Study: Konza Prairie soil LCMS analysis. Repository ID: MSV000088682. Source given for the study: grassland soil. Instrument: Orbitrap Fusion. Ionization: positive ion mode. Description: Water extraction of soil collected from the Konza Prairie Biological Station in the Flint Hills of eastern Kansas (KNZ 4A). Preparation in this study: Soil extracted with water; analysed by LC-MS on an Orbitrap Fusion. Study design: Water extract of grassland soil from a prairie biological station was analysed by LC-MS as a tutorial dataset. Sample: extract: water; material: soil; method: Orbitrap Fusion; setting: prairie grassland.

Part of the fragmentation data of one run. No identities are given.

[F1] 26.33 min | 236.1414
mz	norm. int.
221.9684	0.02
142.0637	1.00
140.9487	0.03
135.9693	0.61
122.9790	0.06
95.9506	0.05
81.0900	0.03
58.9699	0.02
56.9260	0.03

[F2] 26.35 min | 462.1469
mz	norm. int.
360.0742	0.03
358.8778	1.00
358.1689	0.04
342.9314	0.03
342.1216	0.04
341.0507	0.39
325.0531	0.14
293.1961	0.04
225.0108	0.14
223.0292	0.05
166.9792	0.10
148.9565	0.23
90.9793	0.10
72.9961	0.05

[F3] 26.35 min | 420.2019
mz	norm. int.
420.2017	0.12
312.1685	0.03
283.0027	0.11
265.0184	0.13
228.9285	0.04
184.9478	0.02
171.0848	0.05
137.0077	0.05
129.0258	0.07
118.9202	1.00
110.9225	0.04
104.9384	0.02
80.9446	0.04
68.9872	0.07

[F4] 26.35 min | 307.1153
mz	norm. int.
289.1080	0.14
275.0358	0.21
262.9746	0.21
261.1254	0.38
242.9635	0.08
220.0528	0.14
219.1081	0.21
204.0409	1.00
202.9232	0.42
189.9766	0.22
189.0116	0.10
123.9328	0.16
123.1066	0.19
106.9563	0.11

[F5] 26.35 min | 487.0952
mz	norm. int.
374.1458	0.41
350.0244	0.22
290.2770	0.21
257.2521	0.17
255.8564	0.18
243.0687	1.00
227.9529	0.17
214.9807	0.68
213.1360	0.19
197.1316	0.35
183.0424	0.25
168.8504	0.33
167.8344	0.54
139.9849	0.93

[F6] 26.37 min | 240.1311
mz	norm. int.
222.0883	0.15
208.0527	0.17
194.0274	0.49
182.0421	0.14
180.0735	0.43
176.1023	0.26
162.0341	0.31
136.0266	0.26
134.0294	0.23
133.0674	0.14
123.9762	1.00
123.0587	0.53
120.0666	0.25
111.0283	0.25

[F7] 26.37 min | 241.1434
mz	norm. int.
223.0936	0.17
195.0137	0.42
176.9677	0.16
162.9875	0.14
139.0247	1.00
135.0219	0.17
125.0018	0.40
123.0225	0.21
121.0394	0.14
119.0197	0.19
111.0822	0.17
109.0115	0.24
107.1451	0.23
100.9402	0.42

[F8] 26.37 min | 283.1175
mz	norm. int.
251.0647	0.60
237.0255	0.53
219.0679	0.83
208.9110	0.33
177.0947	0.33
160.9750	0.48
151.0048	0.33
149.0977	0.34
125.0640	0.29
123.1085	0.57
121.0575	0.30
119.0293	1.00
108.9620	0.31
69.0174	0.36

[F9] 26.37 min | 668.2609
mz	norm. int.
512.9326	0.04
357.7318	0.15
343.3070	0.05
309.9633	0.04
182.0853	0.04
164.9318	1.00
163.0114	0.11
144.8716	0.32
129.0392	0.34
126.9176	0.15
98.9234	0.04
96.9243	0.16
90.9100	0.20
60.8938	0.05

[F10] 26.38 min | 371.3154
mz	norm. int.
353.2211	0.13
339.2091	0.21
311.1118	0.19
284.9385	0.30
268.1706	0.30
266.9680	0.14
251.0102	0.14
147.0069	0.68
129.0361	0.86
110.9253	1.00
101.0858	0.48
94.9836	0.13
90.9574	0.22
70.9639	0.14

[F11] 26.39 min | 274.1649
mz	norm. int.
274.1648	0.06
239.0814	0.21
221.0094	0.14
203.0031	0.13
193.0422	0.63
181.0386	0.20
179.0326	0.23
175.0288	0.08
160.9797	0.13
147.1061	0.05
133.1072	0.10
123.0239	1.00
121.0484	0.07
119.0988	0.14

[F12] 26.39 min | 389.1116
mz	norm. int.
329.1838	0.07
309.2969	0.07
298.9402	0.48
284.9283	0.09
280.9457	0.28
246.1314	0.13
226.8838	0.07
224.9998	1.00
222.9931	0.50
208.9501	0.07
148.8361	0.27
129.0650	0.07
102.1239	0.06
100.1283	0.09
